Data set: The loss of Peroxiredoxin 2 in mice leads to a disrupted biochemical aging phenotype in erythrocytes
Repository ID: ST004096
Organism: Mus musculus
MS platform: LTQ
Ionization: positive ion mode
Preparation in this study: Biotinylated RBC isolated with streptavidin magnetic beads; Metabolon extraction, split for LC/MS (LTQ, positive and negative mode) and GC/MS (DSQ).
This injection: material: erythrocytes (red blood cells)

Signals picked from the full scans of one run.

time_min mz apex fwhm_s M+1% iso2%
2.24 298.1 9.1e4 2 24 -
2.25 205.1 1.8e5 2 - -
2.26 316.2 1.0e5 2 21 -
2.26 256.1 1.0e5 3 17 -
2.27 130.2 1.0e6 8 10 -
2.32 240.1 8.8e4 5 17 -
2.40 124.1 8.6e4 46 - -
2.49 114.1 3.6e5 2 10 -
2.58 197.0 1.4e5 2 - -
2.60 170.1 1.1e5 2 - -
2.60 191.1 9.0e4 2 - -
2.60 261.1 6.4e4 2 21 -
2.60 169.1 3.9e5 2 - -
2.60 168.1 8.7e4 2 - -
2.62 185.1 1.1e7 2 10 1
2.62 368.8 2.8e6 2 19 4
2.62 201.9 2.5e6 2 12 -
2.62 207.1 5.2e5 2 13 -
2.62 390.9 4.3e5 2 21 5
2.62 385.7 3.8e5 2 19 -
2.62 622.8 9.8e4 2 40 10
2.62 605.9 7.0e4 1 44 29
2.62 245.0 6.1e4 3 - -
2.63 368.0 5.3e5 2 - -
2.63 201.3 4.7e5 2 - -
2.63 385.0 1.9e5 2 - -
2.63 390.1 8.7e4 2 - -
2.63 200.3 7.7e4 2 - -
2.63 574.5 7.2e4 3 15 -
2.68 344.1 8.0e4 2 24 6
2.72 195.9 9.3e4 6 - -
2.74 593.8 1.3e5 2 48 -
2.74 200.0 4.2e7 2 10 -
2.74 202.0 1.3e7 2 9 1
2.74 398.7 7.0e5 2 26 -
2.74 400.7 5.2e5 2 19 -
2.74 398.1 1.4e5 3 - -
2.74 222.0 6.6e4 3 - -
2.78 272.0 1.1e5 2 20 -
2.78 169.1 8.2e4 47 - -
2.79 430.2 6.6e4 2 25 8
2.83 186.1 7.4e4 47 - -
2.84 388.2 8.8e4 2 22 -
2.86 166.1 6.9e4 21 - -
2.92 124.1 9.0e4 25 - -
2.95 244.0 9.8e6 2 12 -
2.95 246.0 9.2e6 2 10 1
2.95 488.6 2.2e5 2 33 -
2.95 490.6 1.1e5 2 26 -
2.99 195.9 1.3e5 47 - -
2.99 432.2 9.3e4 2 17 -
2.99 197.0 9.3e4 2 - -
2.99 195.0 6.7e4 47 - -
3.08 182.2 1.2e5 2 - -
3.10 299.1 8.9e5 2 18 10
3.10 561.1 2.4e5 3 26 -
3.10 563.1 9.4e4 3 25 10
3.11 207.1 1.3e5 2 20 -
3.12 476.3 6.2e4 2 23 8
3.17 561.1 2.4e5 2 25 -
3.17 275.9 1.2e5 3 17 -
3.17 563.1 9.8e4 2 33 14
3.18 234.0 7.9e6 2 11 2
3.18 217.1 1.7e6 2 12 2
3.18 454.9 5.8e5 2 18 2
3.18 449.5 4.4e5 2 - -
3.18 239.1 4.3e5 2 11 -
3.23 520.2 6.0e4 2 27 14
3.26 327.0 3.5e5 2 17 12
3.33 124.1 8.0e4 22 - -
3.40 152.1 1.8e5 3 - -
3.40 151.1 8.7e5 2 - -
3.40 173.0 8.0e4 22 - -
3.54 446.9 9.2e4 3 43 -
3.54 448.5 8.7e4 3 - -
3.55 199.0 5.5e6 2 14 2
3.55 182.1 1.9e6 2 15 2
3.55 204.1 5.3e5 2 19 -
3.55 382.9 1.9e5 2 41 -
3.55 360.8 1.5e5 2 29 8
3.55 378.6 1.3e5 2 24 11
3.55 445.9 1.3e5 3 - -
3.55 240.0 9.8e4 2 - -
3.55 580.1 7.5e4 2 47 25
3.55 424.1 6.5e4 2 - -
3.55 198.0 1.9e7 2 - -
3.55 181.1 6.1e6 2 - -
3.55 203.1 1.6e6 3 - -
3.55 377.6 2.7e5 2 - -
3.55 376.7 1.1e5 2 - -
3.55 579.0 9.5e4 2 - -
3.56 180.2 8.0e5 2 - -
3.56 135.2 4.9e5 5 - -
3.56 423.1 9.2e4 2 - -
3.56 179.2 8.6e4 3 - -
3.56 445.0 7.5e4 3 - -
3.56 219.1 6.8e4 3 - -
3.56 415.1 6.1e4 2 38 -
3.57 202.1 2.0e5 2 - -
3.57 136.2 1.1e5 6 - -
3.57 417.2 7.5e4 4 - -
3.64 173.0 1.2e5 90 - -
3.64 190.0 6.7e4 3 - -
3.77 315.9 9.2e4 2 29 12
3.79 150.1 1.2e5 11 - -
3.91 361.1 1.1e5 2 14 8
3.92 206.1 1.1e5 2 - -
4.05 359.1 7.9e4 2 23 -
4.06 124.1 7.9e4 38 - -
4.18 212.0 2.0e6 2 24 4
4.18 195.2 3.7e5 2 - -
4.18 195.9 1.4e5 64 - -
4.18 217.1 1.1e5 2 - -
4.18 254.0 9.9e4 2 - -
4.19 194.2 6.0e4 3 - -
4.21 278.2 1.3e7 2 20 2
4.21 590.9 1.2e5 2 41 -
4.44 169.1 7.9e4 91 - -
4.44 149.0 6.6e4 82 - -
4.46 426.1 7.3e4 3 28 -
4.57 226.0 1.3e6 2 - -
4.57 227.0 3.9e5 2 18 -
4.57 209.1 2.0e5 2 - -
4.57 231.1 1.2e5 2 - -
4.57 268.1 8.9e4 2 - -
4.57 210.1 6.4e4 3 - -
4.60 390.0 2.3e5 2 - -
4.60 389.1 2.1e5 2 - -
4.60 388.1 1.4e5 2 - -
4.60 391.0 1.2e5 2 27 23
4.60 394.4 8.7e4 7 - -
4.62 333.0 1.1e5 2 - -
4.62 331.0 2.1e5 2 - -
4.62 332.0 1.3e5 2 - -
4.62 314.1 8.1e4 2 - -
4.62 268.2 6.1e4 2 - -
4.63 330.2 9.1e4 2 - -
4.65 615.2 2.0e5 2 36 9
4.68 223.0 3.8e5 2 18 -
4.72 440.1 1.1e5 2 - -
4.74 484.1 1.0e5 2 25 9
4.77 528.2 7.0e4 3 23 10
4.78 171.1 9.2e4 3 - -
4.78 188.0 8.9e4 3 - -
4.79 158.2 1.0e5 2 - -
4.80 244.1 1.4e5 2 - -
4.80 272.0 9.8e4 2 - -
4.81 614.2 2.2e5 2 - -
4.81 256.0 2.0e5 3 18 -
4.81 646.3 7.9e4 2 - -
4.81 647.1 7.5e4 2 49 -
4.81 616.2 2.1e6 2 41 10
4.81 683.9 6.8e4 2 37 19
4.82 448.0 1.5e5 2 26 21
4.83 394.5 6.9e4 6 - -
4.83 228.2 8.7e4 2 - -
4.88 288.3 6.6e5 2 19 -
4.88 186.2 5.3e5 2 16 -
4.89 185.1 7.2e4 57 - -
4.90 418.2 1.2e5 2 - -
4.90 404.0 9.9e4 2 31 -
4.91 244.2 1.1e5 2 - -
4.92 225.2 1.5e5 2 - -
4.92 218.1 6.7e4 2 - -
4.92 288.3 3.1e6 1 21 2
4.92 304.2 7.9e4 2 - -
4.93 498.2 6.9e4 3 34 -
4.94 542.2 9.1e4 2 29 16
4.94 377.2 9.3e4 3 33 -
4.94 586.2 6.1e4 2 34 9
4.94 403.1 5.9e4 2 - -
4.95 244.3 1.9e5 2 - -
4.95 356.1 7.6e4 2 - -
4.97 347.0 1.8e5 2 - -
4.97 346.0 1.4e5 2 - -
4.97 348.0 9.2e4 2 23 -
4.99 102.2 3.8e5 147 - -
5.00 298.2 1.1e5 2 - -
5.01 311.2 6.4e4 2 - -
5.03 332.3 1.5e5 2 27 -
5.04 316.4 1.0e6 1 18 -
5.04 248.0 2.3e5 2 17 23
5.04 231.2 7.5e4 4 - -
5.04 292.1 1.6e5 2 26 -
5.04 202.0 7.7e4 7 - -
5.04 297.2 7.5e4 2 - -
5.05 272.2 8.1e4 3 - -
5.05 372.4 6.4e4 2 40 -
5.06 300.2 2.1e6 1 22 -
5.06 322.3 1.0e5 1 - -
5.06 232.1 2.4e5 2 23 -
5.06 264.0 1.6e5 2 24 13
5.06 269.2 1.2e5 2 - -
5.07 215.1 9.7e4 2 - -
5.08 302.3 2.0e6 1 20 3
5.08 412.2 8.4e4 2 - -
5.08 286.1 6.2e4 2 - -
5.08 719.8 6.1e4 2 70 -
5.08 424.4 1.2e5 2 23 -
5.08 254.0 1.0e5 2 - -
